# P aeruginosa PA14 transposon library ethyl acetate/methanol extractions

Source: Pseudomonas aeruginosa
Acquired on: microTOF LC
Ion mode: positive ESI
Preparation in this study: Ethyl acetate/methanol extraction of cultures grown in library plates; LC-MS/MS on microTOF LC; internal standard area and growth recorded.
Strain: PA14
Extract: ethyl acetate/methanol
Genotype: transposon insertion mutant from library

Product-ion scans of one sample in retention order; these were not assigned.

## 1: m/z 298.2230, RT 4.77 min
159.069 [31]
160.074 [4]
172.077 [24]
173.082 [6]
175.064 [1]
184.077 [3]
185.081 [1]
186.091 [2]
198.092 [2]
200.108 [1]
296.204 [2]
298.220 [100]

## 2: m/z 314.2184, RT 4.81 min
130.064 [5]
132.045 [5]
146.060 [9]
158.060 [24]
159.069 [100]
160.074 [26]
162.054 [31]
172.076 [56]
173.080 [9]
174.054 [18]
175.063 [44]
176.069 [13]
183.068 [9]
184.075 [22]
185.085 [5]
186.088 [16]
188.070 [25]
196.076 [7]
197.084 [6]
198.091 [18]
199.096 [7]
200.099 [8]
202.087 [11]
210.091 [7]
212.106 [15]
216.101 [13]
230.120 [4]
296.201 [18]
312.221 [6]

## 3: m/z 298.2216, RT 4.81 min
130.070 [2]
145.054 [2]
146.062 [4]
147.066 [5]
158.057 [2]
159.069 [46]
160.074 [4]
172.077 [29]
173.084 [6]
174.065 [3]
175.064 [9]
183.067 [7]
184.075 [17]
185.085 [7]
186.088 [7]
188.076 [2]
189.080 [2]
196.077 [5]
197.086 [4]
198.093 [8]
199.092 [4]
200.079 [3]
210.092 [14]
211.094 [8]
212.108 [4]
224.107 [3]
225.112 [4]
296.201 [30]
298.218 [100]

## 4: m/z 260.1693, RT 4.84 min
120.045 [4]
130.065 [6]
146.059 [12]
147.065 [11]
158.055 [4]
172.079 [10]
174.051 [6]
175.062 [100]
176.068 [4]
177.074 [4]
180.081 [5]
186.055 [19]
187.074 [6]
188.072 [12]
189.078 [9]
258.142 [9]

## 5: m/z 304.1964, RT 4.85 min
130.065 [6]
133.055 [7]
146.063 [13]
158.058 [7]
159.068 [41]
160.075 [15]
162.050 [4]
172.082 [10]
174.057 [5]
175.063 [61]
176.071 [6]
186.080 [12]
188.072 [7]
189.087 [5]
200.111 [8]
202.095 [4]
203.125 [5]
216.103 [4]
227.095 [4]
258.155 [5]
300.172 [5]
301.227 [20]
302.211 [100]
304.195 [25]

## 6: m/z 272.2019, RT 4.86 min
131.078 [15]
146.056 [10]
147.067 [10]
159.066 [24]
170.063 [11]
172.080 [49]
175.060 [35]
184.074 [31]
185.096 [11]
186.066 [18]
188.081 [12]
198.097 [11]
242.119 [9]
270.191 [43]
272.204 [100]

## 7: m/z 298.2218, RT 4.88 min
159.068 [100]
160.070 [7]
168.084 [10]
172.076 [35]
173.084 [15]
175.065 [6]
183.064 [5]
184.076 [50]
185.083 [26]
186.091 [20]
196.074 [7]
198.092 [11]
199.100 [5]
210.092 [9]
211.102 [8]
212.105 [4]
296.200 [16]

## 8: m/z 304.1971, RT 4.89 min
146.056 [5]
159.068 [33]
160.070 [10]
172.080 [11]
173.076 [14]
175.063 [45]
176.066 [9]
186.088 [10]
188.069 [16]
192.073 [4]
203.089 [9]
217.093 [4]
244.136 [7]
285.190 [6]
301.239 [19]
302.211 [100]
304.198 [21]

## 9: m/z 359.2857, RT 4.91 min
69.069 [6]
71.086 [6]
83.086 [15]
85.067 [7]
94.076 [7]
95.080 [6]
107.088 [18]
109.102 [6]
111.118 [5]
129.129 [7]
135.115 [29]
153.126 [100]
154.127 [12]
171.137 [26]
187.042 [8]
189.140 [5]
229.059 [7]

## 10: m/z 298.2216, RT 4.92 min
130.068 [2]
158.059 [1]
159.069 [27]
160.070 [2]
168.087 [3]
170.065 [1]
172.076 [19]
173.082 [2]
183.068 [2]
184.076 [21]
185.083 [21]
186.089 [5]
187.091 [2]
197.081 [1]
198.093 [5]
199.097 [1]
210.091 [4]
212.107 [2]
296.202 [6]
298.218 [100]

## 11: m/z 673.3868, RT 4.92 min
95.049 [5]
135.122 [5]
153.063 [5]
153.118 [5]
159.035 [4]
161.091 [5]
166.080 [5]
169.042 [10]
181.041 [7]
185.007 [4]
187.050 [6]
189.140 [4]
211.130 [13]
212.135 [7]
219.014 [4]
253.071 [5]
264.058 [4]
286.180 [8]
315.105 [84]
333.108 [16]
334.115 [5]
357.177 [6]
378.313 [6]
381.263 [79]
382.263 [14]
383.266 [6]
391.190 [4]
409.173 [4]
423.291 [5]
503.245 [42]
504.250 [6]
527.318 [33]
528.333 [6]
555.238 [5]
669.386 [5]
673.380 [100]

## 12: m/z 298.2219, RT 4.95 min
158.060 [1]
159.069 [25]
160.073 [3]
168.080 [4]
169.084 [1]
172.077 [16]
173.084 [2]
183.069 [1]
184.076 [27]
185.083 [16]
186.092 [6]
196.077 [1]
198.092 [3]
199.096 [1]
210.092 [1]
296.201 [4]
298.219 [100]
